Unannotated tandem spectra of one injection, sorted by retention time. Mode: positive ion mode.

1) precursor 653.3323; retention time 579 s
167.004:165 173.152:215 207.108:176 219.099:223 265.180:169 302.136:169 348.391:172 474.252:192 475.219:243 479.242:349 508.270:188 523.235:169 546.471:188 551.264:302 565.279:290 566.283:999 621.281:204 650.479:172

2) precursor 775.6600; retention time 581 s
252.269:174 264.268:164 265.253:88 266.253:83 282.282:361 283.285:117 300.288:269 308.254:89 318.300:120 326.272:114 548.506:150 566.511:158 567.517:117 584.525:443 585.522:161 602.535:999 603.542:229 604.546:121

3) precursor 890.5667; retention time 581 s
270.987:279 329.028:230 577.236:182 583.255:999 584.256:211 627.453:179 711.340:175 755.362:191 766.388:286 767.365:483 769.380:193 807.395:253 835.418:160 847.429:704 848.430:155 875.455:405 877.460:199 887.461:177

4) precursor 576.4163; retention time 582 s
122.063:533 153.169:568 164.922:635 177.110:613 185.131:533 188.102:647 210.928:545 235.124:568 276.204:670 338.024:658 406.817:556 467.348:727 493.252:590 509.278:556 530.379:545 534.411:579 573.420:658 574.405:999

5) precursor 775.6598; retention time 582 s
148.972:68 184.076:79 252.268:77 264.269:175 265.255:81 266.246:106 282.279:343 284.257:82 300.294:207 302.263:91 566.510:181 584.526:229 585.533:122 602.535:999 603.539:287 760.556:108 772.552:133 773.591:82

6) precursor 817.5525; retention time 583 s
174.104:236 257.191:326 259.208:789 297.223:273 313.275:374 314.276:266 465.254:292 508.155:247 539.290:367 559.253:277 571.464:636 580.278:296 589.484:793 590.483:801 591.491:999 592.501:310 633.492:292 815.495:861

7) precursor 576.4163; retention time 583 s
108.004:702 164.924:999 207.097:621 225.095:837 234.123:688 235.127:607 249.158:756 259.171:864 276.141:607 313.285:702 353.139:661 367.260:661 438.872:729 495.065:715 512.349:769 573.379:904 574.754:675 574.916:756

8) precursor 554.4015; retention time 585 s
130.149:450 135.113:399 160.132:410 216.930:430 264.264:490 280.300:399 295.236:410 321.906:509 395.358:479 510.260:410 543.358:420 543.388:450 550.632:430 550.707:599 551.355:609 551.902:999 552.350:399 552.680:410

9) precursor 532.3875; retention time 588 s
226.949:464 251.157:241 314.243:241 318.793:223 329.657:241 382.194:232 395.225:303 395.935:308 437.780:260 465.224:237 468.233:237 474.242:265 521.860:232 529.262:241 529.309:284 529.823:246 530.387:345 530.526:999

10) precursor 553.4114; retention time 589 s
142.939:587 162.054:420 184.887:357 188.102:404 208.180:436 276.217:468 345.148:397 358.288:373 416.047:389 509.274:516 511.272:397 527.271:341 527.956:349 550.627:357 550.662:381 551.325:999 551.397:349 551.492:539

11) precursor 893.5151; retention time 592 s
168.958:222 270.989:343 315.186:166 583.253:667 584.261:166 619.205:170 620.212:177 637.231:234 655.284:241 725.315:161 767.363:999 768.368:466 795.396:159 807.390:275 847.435:350 848.429:177 875.456:374 877.461:187

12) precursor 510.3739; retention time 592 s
142.939:92 215.108:55 215.128:65 233.092:54 238.903:56 256.257:89 261.129:51 318.800:56 361.368:51 376.164:53 382.303:62 444.329:51 453.784:78 500.357:60 500.860:68 503.259:56 507.300:125 508.580:999

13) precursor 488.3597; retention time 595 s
146.984:666 166.095:955 173.089:521 207.099:507 209.022:724 216.104:767 226.946:593 251.283:753 353.913:622 380.216:521 389.327:579 410.299:463 420.006:593 485.350:478 486.361:999 486.512:536

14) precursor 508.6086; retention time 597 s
149.130:561 159.084:573 223.174:561 226.947:524 256.267:999 256.299:561 257.264:585 258.278:646 268.297:597 284.309:621 306.897:780 307.216:865 354.378:548 397.228:524 420.876:609 442.243:512 460.174:585 465.186:573

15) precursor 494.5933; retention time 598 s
174.080:219 220.932:196 226.950:745 251.088:223 270.317:330 272.860:201 289.155:223 310.856:236 374.079:196 402.489:219 427.264:232 428.026:259 431.375:219 446.017:196 450.771:236 453.788:321 491.300:232 492.548:999

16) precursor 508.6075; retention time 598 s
144.079:531 242.286:478 256.265:489 257.267:744 264.824:521 270.319:446 284.294:638 288.918:436 291.188:478 306.895:999 307.895:446 358.145:553 410.453:446 442.310:467 476.295:510 492.549:680 505.356:563 506.268:436

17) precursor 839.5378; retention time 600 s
164.922:221 182.976:221 184.072:410 199.149:221 226.951:999 287.023:248 288.991:234 294.939:279 333.215:243 362.930:455 369.960:230 498.898:266 583.252:639 584.232:320 702.868:302 835.570:306 837.484:599 837.576:266

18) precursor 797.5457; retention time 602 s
184.070:699 288.921:554 289.148:472 313.273:518 423.275:472 428.206:527 465.246:999 467.270:490 511.289:917 522.597:554 539.306:509 551.506:536 564.406:481 583.313:636 617.551:699 624.506:490 660.791:663 795.488:518

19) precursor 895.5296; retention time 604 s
226.953:219 242.931:134 270.982:132 286.979:142 329.028:128 387.026:156 459.040:134 583.247:264 584.253:254 655.279:197 697.314:187 767.367:260 795.392:165 796.453:130 807.392:337 848.429:165 877.461:296 893.469:999

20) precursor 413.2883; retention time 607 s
94.102:141 109.100:102 109.898:119 115.077:112 134.097:139 189.017:116 202.967:121 260.123:104 265.043:126 312.717:112 328.350:119 347.310:139 353.849:107 371.161:107 393.361:112 410.472:999 411.277:109 411.473:446

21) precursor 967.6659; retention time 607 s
226.952:23 494.565:556 495.299:999 495.567:143 496.302:365 496.570:33 497.306:61 917.461:44

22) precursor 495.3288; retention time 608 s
158.965:286 226.951:999 242.281:176 270.316:188 492.550:332 493.545:165 493.576:242

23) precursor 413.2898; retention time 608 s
109.099:560 134.101:567 189.014:324 214.003:243 267.265:223 297.278:243 301.143:419 301.181:358 302.143:202 361.447:331 371.167:277 372.157:270 392.238:331 393.367:371 410.468:493 411.235:344 411.474:999

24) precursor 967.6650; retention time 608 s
148.922:29 345.015:26 362.917:24 474.323:23 492.550:32 494.565:500 495.300:999 495.568:344 496.302:250 496.573:34 497.305:46 498.314:31 583.246:23 917.459:27 918.503:21

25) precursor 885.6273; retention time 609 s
158.964:167 185.128:115 301.133:119 410.470:159 411.473:140 413.264:764 430.914:157 451.360:154 452.380:122 457.360:134 494.569:626 495.302:999 495.568:192 496.300:511 497.298:253 522.592:119 783.351:109 815.552:140

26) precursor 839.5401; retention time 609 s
184.072:286 226.952:713 301.141:251 365.147:270 413.268:999 414.273:286 430.914:247 451.379:979 452.378:474 583.249:552 611.282:290 612.469:266 613.477:384 614.469:345 664.382:239 702.864:247 836.546:290 837.529:290

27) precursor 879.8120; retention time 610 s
154.064:36 184.076:36 226.963:37 313.264:40 330.264:37 410.466:54 411.477:46 451.376:999 452.378:370 494.571:56 495.299:52 583.250:93 741.792:38 814.569:55 875.462:59 875.522:45 876.455:45 877.462:36

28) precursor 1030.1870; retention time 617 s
158.968:136 187.145:81 226.954:124 229.053:78 322.288:74 345.018:102 374.229:75 494.562:118 522.595:999 523.600:356 523.698:80 550.791:77 601.261:90 609.375:77 800.322:87 986.460:151 1013.601:84 1026.708:80

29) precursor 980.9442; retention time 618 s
175.108:160 191.122:87 464.212:100 495.555:102 505.342:94 521.589:104 522.597:999 523.603:571 542.222:94 603.476:87 715.414:96 781.920:100 787.456:102 840.592:94 844.532:94 935.345:89 935.448:94 948.102:89

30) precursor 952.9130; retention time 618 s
189.220:80 200.954:75 226.953:121 277.213:72 301.154:70 311.270:85 379.313:75 415.183:89 447.328:109 463.355:72 482.351:79 494.566:999 495.573:240 496.303:79 522.595:99 671.020:70 769.383:82 861.492:84

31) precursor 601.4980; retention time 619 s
142.935:999 160.004:680 164.920:579 172.116:651 187.137:738 207.111:608 250.149:709 279.192:550 307.221:622 360.208:593 361.202:579 362.933:680 426.866:608 437.173:579 489.176:666 519.443:767 530.532:579 599.378:565

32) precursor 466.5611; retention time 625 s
109.100:694 192.075:999 192.152:711 209.126:728 216.107:711 240.274:846 242.287:948 265.955:796 307.898:778 333.204:762 417.323:745 427.278:846 451.308:982 463.289:863 463.344:711 465.027:745

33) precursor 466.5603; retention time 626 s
216.906:521 257.102:553 263.197:595 268.848:553 271.320:999 399.026:510 401.344:457 403.359:457 422.833:500 427.280:553 427.317:457 429.311:479 430.904:510 434.260:489 447.245:606 464.186:521 464.331:606 464.366:702

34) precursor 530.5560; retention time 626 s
120.092:201 166.100:201 176.078:207 193.124:212 226.949:999 253.170:229 284.295:223 310.978:229 322.867:218 359.445:279 361.183:212 363.167:257 366.063:285 393.717:268 396.153:285 426.244:268 434.227:212 435.206:223

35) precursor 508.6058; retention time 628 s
142.938:999 226.947:434 230.102:268 256.263:654 257.314:268 266.792:244 274.805:250 284.297:321 289.181:280 369.397:244 381.097:250 413.266:244 428.667:262 438.971:297 468.357:280 475.530:268 490.551:256 506.512:351

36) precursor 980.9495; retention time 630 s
233.190:51 313.302:43 342.144:44 345.299:46 353.263:54 372.004:46 397.053:43 431.032:104 437.299:74 441.433:46 494.705:999 495.707:342 496.711:115 523.747:61 848.500:58 849.546:47 888.271:54 909.214:45

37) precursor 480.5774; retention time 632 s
112.153:999 159.056:701 175.970:684 199.083:648 201.073:999 219.261:666 227.077:701 227.270:806 228.072:789 244.081:648 256.020:754 277.290:754 284.284:771 347.844:894 373.420:666 394.678:841 443.354:701 461.984:666

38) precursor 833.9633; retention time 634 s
159.052:60 184.175:49 227.077:177 236.155:40 302.341:42 431.149:74 464.388:42 478.957:47 494.841:999 495.847:395 496.839:73 509.595:40 522.882:68 539.462:41 567.201:42 635.280:43 700.923:39 775.958:42

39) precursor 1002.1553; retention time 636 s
159.047:61 227.076:213 231.062:63 328.815:67 339.084:65 363.134:67 419.506:63 494.840:999 495.845:325 496.850:97 497.845:57 522.879:97 522.892:75 524.890:59 773.499:58 852.947:61 902.779:58 934.184:58

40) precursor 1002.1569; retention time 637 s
184.995:52 227.077:71 243.054:52 389.067:112 412.166:67 459.089:61 492.663:55 494.840:999 495.564:55 495.843:261 496.844:347 499.175:65 505.166:55 521.673:61 522.867:54 771.297:57 853.574:55 869.144:52

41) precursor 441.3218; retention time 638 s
130.062:130 157.102:143 227.066:130 254.211:117 307.068:189 329.927:117 351.198:125 358.333:120 359.430:150 364.132:115 371.366:265 388.111:145 406.441:229 432.256:160 438.482:153 438.532:166 438.745:999 439.750:713

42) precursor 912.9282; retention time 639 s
202.202:57 227.080:103 269.321:57 305.259:52 421.130:59 471.537:58 494.839:999 495.123:56 495.843:256 496.848:105 522.888:84 523.893:75 583.558:69 594.151:55 649.848:54 841.948:55 909.010:60 911.166:92

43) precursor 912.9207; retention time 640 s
217.039:75 227.074:115 301.256:77 363.143:80 389.386:72 458.957:88 494.838:999 495.844:419 496.852:135 503.587:69 507.405:72 522.886:202 523.887:98 618.589:85 778.128:77 859.242:75 910.015:91 911.158:107

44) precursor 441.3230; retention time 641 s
159.053:62 227.081:134 235.031:57 261.039:59 275.266:53 279.753:53 307.067:111 313.368:58 321.368:63 331.037:68 371.371:78 373.377:62 382.862:54 385.652:57 438.747:999 439.016:54 439.516:69 439.749:810

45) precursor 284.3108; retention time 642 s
79.912:823 157.147:960 159.057:842 180.170:941 188.920:705 192.240:901 198.205:803 199.176:744 201.087:999 219.262:960 244.026:627 254.266:862 259.042:882 272.076:744 282.038:882 284.313:725

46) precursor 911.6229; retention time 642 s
165.009:47 179.194:57 227.079:116 264.829:57 301.132:51 313.297:47 330.318:57 339.384:49 473.160:47 474.360:53 494.843:999 495.847:326 497.585:60 499.170:49 522.888:61 523.893:64 631.690:69 744.817:47

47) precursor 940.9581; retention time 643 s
159.051:72 227.075:211 236.262:59 243.265:60 295.102:98 341.392:62 438.743:100 494.837:60 496.218:78 521.756:59 522.888:999 523.892:410 524.906:98 576.779:77 591.605:76 663.566:66 799.840:63 879.983:62

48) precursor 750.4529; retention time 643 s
184.990:188 225.053:101 227.080:247 265.078:116 305.329:124 325.241:105 377.433:99 401.041:107 494.843:169 589.754:107 709.775:999 710.772:358 711.774:388 712.776:225 747.262:274 747.979:154 748.268:215 748.847:122

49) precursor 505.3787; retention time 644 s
224.224:510 227.179:815 244.272:478 300.776:597 321.035:608 322.042:478 358.110:478 377.181:434 403.456:456 441.540:630 445.403:576 490.809:467 498.775:532 502.675:695 502.763:456 502.797:478 503.556:445 503.657:999

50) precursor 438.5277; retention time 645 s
171.088:448 191.007:471 238.221:551 253.272:425 290.806:425 299.358:471 371.375:999 372.371:448 373.459:517 374.918:494 397.047:517 399.470:437 435.396:471 436.362:413 436.737:367

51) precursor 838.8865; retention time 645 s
159.052:220 169.052:158 227.077:999 227.175:143 246.226:165 316.295:128 499.180:180 522.898:150 567.200:195 568.214:145 583.565:148 585.597:128 617.843:180 701.782:120 703.250:233 775.891:175 836.915:125 837.029:123

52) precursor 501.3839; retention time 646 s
57.019:91 159.059:292 184.952:93 184.995:135 189.188:97 227.077:999 253.013:91 267.305:89 297.113:80 301.349:108 389.070:133 390.066:89 412.004:87 432.144:80 432.384:76 436.441:89 445.537:80 470.434:85

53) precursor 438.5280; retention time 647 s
96.978:410 179.209:785 180.210:392 227.075:723 307.066:669 323.044:392 337.403:410 371.369:999 372.376:428 389.150:437 391.991:428 401.028:410 406.941:500 411.714:384 432.703:455 436.516:402 436.719:660 436.895:410

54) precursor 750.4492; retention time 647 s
129.126:75 184.174:74 203.253:97 253.007:77 367.376:75 431.152:71 438.382:72 494.836:143 495.838:129 508.854:100 611.741:78 709.774:999 710.309:82 710.780:472 711.776:596 712.774:207 747.262:212 748.270:185

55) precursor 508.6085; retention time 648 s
142.980:465 227.013:586 227.115:430 228.087:339 275.246:339 288.992:299 392.435:333 393.271:327 395.346:304 407.331:299 437.203:299 441.421:879 489.401:304 505.486:758 505.532:413 506.460:632 506.709:999 508.606:293

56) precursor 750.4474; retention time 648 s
91.006:59 343.328:63 383.325:59 407.074:57 427.223:57 494.706:124 592.993:61 655.513:75 693.530:64 695.550:74 709.578:999 710.579:268 711.580:522 712.576:115 746.657:66 747.057:203 747.755:74 748.056:175

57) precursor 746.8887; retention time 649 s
105.100:83 178.061:98 227.013:213 248.958:78 275.266:88 306.989:84 308.243:76 444.995:81 473.040:96 494.699:270 616.564:138 678.613:81 709.582:999 710.579:493 711.584:172 743.703:128 744.693:81 745.031:170

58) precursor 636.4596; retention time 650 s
90.978:278 158.964:908 159.152:312 226.949:999 227.951:298 253.158:240 357.257:240 362.927:994 396.213:274 397.221:528 430.918:841 438.228:288 482.417:245 498.895:293 567.767:235 606.909:278 633.419:341 634.422:505

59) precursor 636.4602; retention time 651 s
115.109:257 117.090:251 158.964:622 164.919:285 214.160:291 226.951:879 249.055:268 278.102:251 294.947:445 301.212:257 362.928:616 364.929:285 430.909:582 438.221:999 498.191:257 504.379:257 633.408:308 634.440:662

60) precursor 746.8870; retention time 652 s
115.113:45 184.079:45 438.500:63 460.391:60 467.540:41 487.337:44 494.558:99 495.569:50 523.602:51 589.497:42 631.432:50 676.421:75 709.377:999 710.381:349 711.378:118 743.503:60 744.520:59 744.591:56

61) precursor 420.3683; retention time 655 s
122.058:361 127.145:437 148.004:428 149.025:361 185.898:479 215.111:344 216.928:999 221.062:403 226.954:344 227.938:386 314.096:369 326.339:344 352.798:395 360.322:453 360.352:479 361.322:562 405.393:411 418.330:378

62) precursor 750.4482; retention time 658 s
494.564:38 693.351:30 695.347:23 709.383:999 710.385:429 711.381:576 712.384:180 713.390:58 746.844:28 747.854:29

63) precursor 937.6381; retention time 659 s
123.116:135 226.952:202 313.271:166 347.096:212 465.372:135 519.291:184 522.595:327 523.589:187 566.891:202 659.356:999 660.375:291 681.354:248 775.534:233 778.475:138 865.531:194 933.501:207 933.956:151 934.527:148

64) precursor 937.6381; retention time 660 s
226.950:457 290.232:167 430.921:188 494.571:257 498.901:236 522.597:999 523.600:282 634.881:203 659.357:642 660.354:200 681.351:485 682.340:279 757.480:173 802.775:200 865.532:288 933.504:263 935.359:221 935.623:312

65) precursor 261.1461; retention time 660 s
84.919:571 113.064:687 121.964:454 141.883:532 153.196:662 159.114:454 178.990:532 187.083:493 217.127:519 221.971:571 242.098:882 243.878:480 259.028:558 259.113:999 259.161:623 259.282:778

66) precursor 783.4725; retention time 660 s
168.096:384 226.949:594 273.181:342 278.182:342 333.241:370 353.266:587 521.239:377 522.605:370 527.183:440 555.217:999 556.233:587 557.211:524 572.766:384 584.484:370 648.431:356 718.441:489 780.532:475 781.464:482

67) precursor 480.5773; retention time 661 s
90.978:522 105.029:577 140.960:533 151.146:600 158.021:522 226.955:999 256.266:544 256.295:600 305.134:510 328.353:500 383.139:477 384.312:522 404.002:522 423.311:577 441.298:621 449.207:488 477.337:699 478.446:488

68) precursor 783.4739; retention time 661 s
158.968:212 194.998:329 270.987:333 277.133:216 430.928:230 432.921:252 480.542:225 497.591:221 507.274:216 529.337:221 555.217:999 556.219:405 583.250:306 592.491:216 648.410:392 649.407:225 765.472:306 781.576:230

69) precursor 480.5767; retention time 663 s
145.105:644 167.034:736 226.955:578 229.267:605 242.281:644 270.320:526 271.149:526 304.191:671 305.228:526 401.223:631 413.299:539 413.800:578 415.268:565 421.201:552 438.421:539 439.033:552 441.287:999 447.063:552

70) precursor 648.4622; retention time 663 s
115.062:188 128.953:228 210.925:356 294.935:200 304.877:192 362.257:196 394.201:400 410.318:212 430.904:200 476.454:200 538.307:212 611.907:196 645.448:256 645.487:196 645.525:208 645.611:364 646.400:999 646.491:364

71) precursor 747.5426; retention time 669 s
693.348:35 709.383:999 710.385:387 711.383:256 712.380:23

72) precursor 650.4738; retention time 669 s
146.115:265 266.979:248 269.243:237 393.059:304 396.207:403 424.210:248 437.224:425 438.226:265 535.372:254 581.088:265 602.475:259 614.891:243 630.434:304 634.418:243 647.448:811 647.770:298 648.432:999 648.531:436

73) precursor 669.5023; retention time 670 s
146.121:456 173.153:280 226.951:999 243.172:275 283.266:565 362.927:900 431.295:275 433.330:302 498.907:351 658.966:439 665.386:472 666.429:642 666.648:286 666.982:648 667.120:340 667.404:692 667.456:280 667.483:604

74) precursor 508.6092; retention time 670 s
169.051:820 194.997:522 195.915:716 216.054:522 226.952:805 230.123:626 243.942:656 268.319:805 284.297:596 325.349:552 343.131:626 434.342:999 439.166:626 442.927:567 464.133:552 474.185:552 487.278:552 506.524:731

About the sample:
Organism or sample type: Cyanobacteria
Mass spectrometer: maXis
Preparation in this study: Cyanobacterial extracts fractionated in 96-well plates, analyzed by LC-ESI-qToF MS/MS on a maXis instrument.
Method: LC-ESI-qToF MS/MS, maXis
Title: Cyanobacteria
